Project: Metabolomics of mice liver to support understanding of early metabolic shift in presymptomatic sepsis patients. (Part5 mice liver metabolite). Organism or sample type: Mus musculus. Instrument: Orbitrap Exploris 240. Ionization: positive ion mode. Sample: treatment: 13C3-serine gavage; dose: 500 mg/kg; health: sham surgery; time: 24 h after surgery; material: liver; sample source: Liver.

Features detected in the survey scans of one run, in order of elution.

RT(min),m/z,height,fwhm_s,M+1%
4.72,347.028,2.9e5,2,-
4.72,202.004,1.8e5,4,-
4.72,79.042,1.8e5,3,-
4.72,240.990,1.6e5,3,-
4.73,145.050,5.5e5,3,-
4.73,279.137,3.9e5,4,-
4.73,222.980,1.8e5,3,-
4.73,203.102,1.7e5,3,-
4.73,114.055,1.6e5,5,-
4.75,215.139,1.8e6,3,12
4.75,251.106,8.5e5,3,-
4.75,258.174,3.1e5,5,-
4.75,416.262,2.5e5,3,-
4.75,374.240,1.6e5,2,-
4.76,86.096,7.7e5,2,-
4.76,269.161,2.8e5,3,-
4.76,265.122,1.7e5,2,-
4.76,255.132,1.7e5,3,-
4.77,500.319,3.8e5,3,-
4.78,219.712,1.3e6,3,30
4.78,117.959,9.6e5,84,-
4.78,124.059,9.2e5,3,-
4.78,443.801,4.3e5,3,14
4.78,159.065,3.5e5,3,-
4.78,286.187,3.4e5,3,-
4.78,265.182,2.9e5,3,-
4.78,211.033,2.6e5,3,-
4.78,324.195,2.0e5,3,-
4.78,267.134,1.9e5,3,-
4.78,320.170,1.5e5,3,-
4.79,303.145,1.7e6,3,18
4.79,300.084,1.3e6,3,-
4.79,233.113,8.3e5,3,11
4.79,427.230,5.6e5,2,-
4.79,202.107,4.3e5,3,-
4.79,377.197,3.0e5,3,-
4.79,349.190,2.3e5,3,-
4.79,166.072,2.0e5,3,-
4.80,339.059,9.7e5,3,-
4.80,112.051,4.7e5,3,-
4.80,278.676,3.1e5,2,-
4.80,322.080,2.6e5,2,-
4.80,488.264,2.3e5,3,-
4.80,388.173,2.2e5,3,-
4.80,276.155,1.7e5,3,-
4.80,97.028,1.7e5,3,-
4.81,72.044,9.8e5,3,-
4.81,126.066,6.7e5,3,-
4.81,114.055,6.7e5,2,-
4.81,290.135,2.7e5,3,-
4.81,475.251,1.7e5,2,-
4.83,408.711,1.2e6,3,35
4.83,236.128,3.3e5,7,14
4.83,302.182,2.5e5,3,50
4.83,144.066,2.1e5,6,-
4.83,452.770,2.0e5,2,44
4.83,331.234,1.7e5,3,-
4.84,245.161,6.4e5,3,-
4.84,279.137,2.7e5,3,-
4.84,445.277,2.2e5,3,-
4.84,261.661,1.7e5,4,-
4.85,156.138,2.3e5,3,-
4.85,301.205,1.6e5,3,-
4.86,118.086,9.8e5,21,-
4.86,215.103,6.5e5,3,11
4.86,238.093,6.3e5,3,-
4.86,69.045,4.6e5,15,-
4.86,416.262,2.9e5,3,19
4.86,311.124,2.3e5,3,-
4.86,260.075,2.2e5,3,-
4.86,417.246,1.6e5,3,-
4.87,407.251,1.1e6,3,42
4.87,252.159,9.0e5,10,14
4.87,222.656,2.8e5,3,-
4.87,359.265,2.4e5,3,-
4.88,205.118,1.2e6,3,10
4.88,345.213,4.2e5,3,-
4.88,347.193,2.6e5,3,-
4.88,256.097,2.6e5,3,-
4.88,260.160,1.6e5,3,-
4.89,317.182,2.3e5,3,-
4.91,271.065,1.6e6,3,-
4.91,217.057,1.1e6,3,-
4.91,174.051,8.3e5,3,-
4.91,196.097,7.4e5,3,-
4.91,254.038,5.6e5,3,-
4.91,287.039,3.6e5,3,-
4.92,164.057,1.1e6,3,-
4.92,359.240,5.9e5,3,-
4.92,451.738,2.8e5,2,-
4.92,376.172,2.1e5,3,-
4.92,389.239,1.9e5,4,17
4.92,186.039,1.6e5,3,-
4.93,251.064,1.9e6,3,10
4.93,260.197,1.6e6,2,-
4.93,113.035,9.4e5,3,-
4.93,165.041,4.7e5,3,-
4.93,81.033,2.9e5,2,-
4.93,117.055,2.4e5,5,-
4.93,99.044,1.8e5,4,-
4.94,153.066,9.7e5,3,-
4.94,253.118,8.0e5,4,-
4.94,356.745,6.1e5,4,37
4.94,154.050,3.5e5,3,-
4.94,238.144,2.8e5,15,-
4.94,359.265,2.6e5,5,-
4.94,430.241,2.4e5,2,-
4.94,175.048,2.0e5,3,-
4.94,166.050,2.0e5,3,-
4.95,432.220,3.7e5,3,-
4.95,251.106,3.0e5,3,-
4.95,262.165,2.7e5,3,-
4.95,74.060,2.5e5,66,-
4.95,203.081,1.6e5,4,-
4.97,389.203,1.9e5,3,-
4.97,221.092,1.6e5,4,-
4.98,482.236,5.1e5,3,-
4.98,176.092,3.2e5,3,-
4.98,292.133,2.9e5,3,-
4.98,231.134,2.5e5,3,-
4.98,345.225,2.2e5,4,17
4.98,331.198,2.1e5,2,-
4.99,445.241,1.7e6,3,74
4.99,239.103,1.3e6,3,-
4.99,667.358,7.0e5,3,64
4.99,478.108,6.4e5,3,31
4.99,385.129,5.0e5,3,-
4.99,463.214,1.7e5,3,79
4.99,452.569,1.6e5,3,49
4.99,136.076,1.6e5,3,-
5.00,244.129,5.1e5,3,-
5.00,225.121,3.0e5,3,-
5.00,291.119,2.5e5,2,-
5.00,260.160,1.8e5,3,-
5.00,246.206,1.6e5,3,-
5.01,222.112,1.1e6,10,-
5.01,139.051,3.7e5,3,-
5.01,263.124,3.1e5,2,-
5.01,467.267,2.7e5,3,51
5.01,147.047,2.6e5,3,-
5.02,268.104,1.8e6,3,13
5.02,320.170,1.4e6,3,16
5.02,415.199,2.4e5,3,-
5.02,340.198,2.1e5,3,-
5.02,246.145,1.6e5,3,-
5.04,253.505,4.6e5,3,34
5.04,359.265,3.6e5,3,-
5.04,436.272,3.3e5,3,-
5.04,437.251,2.8e5,3,-
5.04,257.113,2.3e5,3,-
5.04,398.156,2.0e5,3,-
5.05,444.229,1.6e6,3,46
5.05,307.044,1.5e6,5,13
5.05,471.220,1.1e6,3,23
5.05,515.192,9.0e5,3,-
5.05,359.240,8.4e5,3,23
5.05,387.272,8.3e5,3,-
5.05,446.272,7.7e5,3,18
5.05,482.188,2.4e5,3,-
5.05,317.182,1.9e5,5,-
5.05,276.144,1.9e5,3,-
5.05,347.229,1.8e5,3,-
5.05,296.488,1.7e5,3,-
5.06,575.125,1.1e6,3,28
5.06,138.043,7.4e5,3,7
5.06,369.013,5.2e5,3,13
5.06,140.056,4.0e5,4,-
5.06,637.093,2.7e5,3,-
5.06,409.219,2.7e5,2,-
5.06,313.126,2.3e5,4,-
5.06,388.255,2.3e5,3,-
5.06,272.098,2.3e5,3,-
5.06,153.066,1.9e5,3,-
5.06,141.059,1.8e5,3,-
5.06,187.108,1.6e5,3,-
5.07,417.246,8.4e5,3,19
5.07,442.769,3.4e5,3,50
5.07,129.055,2.9e5,3,-
5.07,375.235,1.9e5,3,-
5.07,258.145,1.8e5,4,-
5.08,217.118,6.7e5,3,-
5.08,201.123,5.8e5,3,-
5.08,542.623,4.5e5,3,83
5.08,345.225,4.0e5,3,-
5.08,316.187,3.4e5,3,-
5.08,502.786,2.0e5,3,46
5.09,223.118,9.4e5,22,11
5.09,274.176,6.4e5,4,15
5.09,314.091,6.3e5,3,51
5.09,69.045,4.8e5,23,-
5.09,315.095,4.2e5,3,-
5.09,315.596,2.9e5,2,63
5.09,627.175,2.1e5,2,-
5.09,199.144,2.0e5,3,-
5.09,225.645,1.6e5,3,-
5.10,269.113,6.2e5,3,-
5.10,205.053,5.5e5,2,-
5.10,245.100,4.8e5,14,10
5.10,374.240,3.1e5,3,-
5.10,490.160,2.6e5,3,-
